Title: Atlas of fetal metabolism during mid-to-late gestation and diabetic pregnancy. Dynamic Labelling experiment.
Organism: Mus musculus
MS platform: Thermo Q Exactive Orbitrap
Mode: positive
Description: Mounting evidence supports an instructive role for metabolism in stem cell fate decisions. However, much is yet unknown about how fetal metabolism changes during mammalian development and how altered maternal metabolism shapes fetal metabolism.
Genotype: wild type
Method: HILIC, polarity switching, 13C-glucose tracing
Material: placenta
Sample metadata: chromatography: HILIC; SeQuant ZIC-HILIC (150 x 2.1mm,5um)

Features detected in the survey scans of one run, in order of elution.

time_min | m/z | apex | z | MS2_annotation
14.79 | 79.0217 | 1.1e6 | - |
14.96 | 72.0814 | 1.3e5 | - |
15.01 | 171.1125 | 2.6e5 | - | C8H15N2O2+
15.34 | 168.9458 | 2.0e5 | - |
15.46 | 552.8094 | 2.1e5 | 1 |
15.57 | 128.9534 | 1.6e7 | 1 |
15.57 | 234.9173 | 2.0e6 | 1 |
15.57 | 274.9096 | 1.5e6 | 1 |
15.57 | 168.9457 | 1.0e6 | 1 |
15.57 | 340.8812 | 7.0e5 | 1 |
15.57 | 380.8736 | 3.9e5 | 1 |
15.57 | 446.8454 | 3.3e5 | 1 |
15.57 | 486.8377 | 1.7e5 | 1 |
15.57 | 212.0325 | 1.4e5 | 1 |
15.63 | 95.0607 | 1.2e5 | - | C5H7N2+
15.74 | 290.8835 | 1.4e5 | - |
15.74 | 250.8912 | 1.4e5 | - |
15.80 | 144.9273 | 7.8e5 | - |
15.91 | 94.9299 | 1.4e6 | - |
15.97 | 176.8750 | 4.6e6 | 1 |
15.97 | 160.9011 | 1.1e6 | 1 |
15.97 | 96.9280 | 3.1e5 | - |
15.97 | 314.7866 | 3.0e5 | 1 |
15.97 | 232.8412 | 1.9e5 | - |
15.97 | 298.8128 | 1.6e5 | 1 |
16.03 | 94.9299 | 1.9e6 | - |
16.03 | 250.0504 | 1.3e6 | 1 | C7H17KNO4S+
16.03 | 243.9801 | 2.1e5 | 1 |
16.14 | 79.0217 | 1.1e6 | - |
16.31 | 144.9273 | 6.8e5 | 1 |
16.36 | 250.8911 | 1.3e5 | - |
16.53 | 79.0217 | 1.2e6 | - |
16.53 | 128.9535 | 9.5e5 | 1 |
16.53 | 234.9172 | 1.9e5 | - |
16.59 | 274.9096 | 1.4e5 | 1 |
18.94 | 188.1755 | 4.4e5 | 1 | N1-Acetylspermidine, C9H21N3O [M+H]+
19.00 | 79.0218 | 1.1e6 | - |
19.16 | 112.1122 | 6.8e5 | - | C7H14N+
19.22 | 79.0217 | 1.3e6 | - |
19.38 | 79.0217 | 1.2e6 | - |
20.10 | 79.0217 | 1.2e6 | - |
20.48 | 79.0217 | 1.4e6 | - |
20.81 | 234.0766 | 8.6e5 | - |
21.41 | 212.0947 | 8.9e6 | 1 | C7H18NO4S+
21.41 | 171.1126 | 3.9e5 | - | C8H15N2O2+
21.69 | 143.0394 | 1.5e5 | - |
21.74 | 79.0218 | 1.3e6 | - |
21.96 | 171.1125 | 3.6e5 | - | C8H15N2O2+
22.18 | 79.0217 | 1.3e6 | - |
22.73 | 79.0217 | 1.2e6 | - |
23.00 | 316.1875 | 2.1e5 | - |
23.00 | 383.2165 | 2.0e5 | 1 |
23.00 | 365.2061 | 1.8e5 | 1 |
23.00 | 353.2061 | 1.3e5 | 1 |
23.00 | 294.2057 | 1.2e5 | - |
23.00 | 405.1984 | 1.2e5 | 1 |
23.05 | 276.1952 | 4.1e6 | 1 | C17H26NO2+
23.05 | 172.1329 | 7.4e5 | 1 | C9H18NO2+
23.05 | 228.1954 | 7.1e5 | 1 | C13H26NO2+
23.05 | 149.0232 | 6.6e5 | 1 |
23.05 | 109.1014 | 4.0e5 | 1 | C8H13+
23.05 | 155.1064 | 3.4e5 | 1 | C9H15O2+
23.05 | 290.2682 | 3.3e5 | 1 | C16H36NO3+
23.05 | 234.1847 | 2.9e5 | 1 |
23.05 | 220.1328 | 2.5e5 | 1 |
23.05 | 161.0959 | 1.9e5 | - |
23.05 | 173.1170 | 1.6e5 | 1 |
23.05 | 205.0857 | 1.5e5 | 1 |
23.10 | 279.0927 | 2.1e6 | 1 |
23.10 | 282.2784 | 1.3e5 | 1 |
23.10 | 313.1425 | 1.3e5 | 1 |
23.16 | 338.3408 | 1.7e6 | 1 |
23.16 | 171.1126 | 5.0e5 | - | C8H15N2O2+
23.16 | 114.0915 | 1.9e5 | - |
23.16 | 256.2628 | 1.7e5 | - |
23.27 | 79.0218 | 9.5e5 | - |
23.27 | 202.1798 | 1.7e5 | 1 |
23.27 | 95.0607 | 1.7e5 | 1 |
23.32 | 171.1125 | 4.9e5 | - | C8H15N2O2+
23.32 | 663.4520 | 3.0e5 | 1 |
23.32 | 144.9819 | 2.0e5 | 1 |
23.32 | 680.4785 | 1.5e5 | 1 |
23.87 | 369.0224 | 1.8e5 | 1 |
24.42 | 79.0218 | 9.1e5 | - |
24.53 | 114.0914 | 1.8e5 | - |
24.64 | 118.0863 | 1.6e5 | - |
24.81 | 79.0217 | 9.1e5 | - |
24.87 | 114.0913 | 1.8e5 | - |
25.14 | 118.0863 | 1.4e5 | - |
25.31 | 79.0217 | 9.6e5 | - |
25.58 | 114.0914 | 1.8e5 | - |
25.75 | 130.1589 | 2.4e5 | - |
25.81 | 79.0217 | 9.2e5 | - |
25.97 | 171.1125 | 5.2e5 | - | C8H15N2O2+
27.24 | 130.1589 | 8.9e5 | - | C8H20N+
27.62 | 131.1623 | 1.8e5 | - |
27.74 | 130.1590 | 1.9e6 | 1 | C8H20N+
27.84 | 114.0914 | 1.9e5 | - |
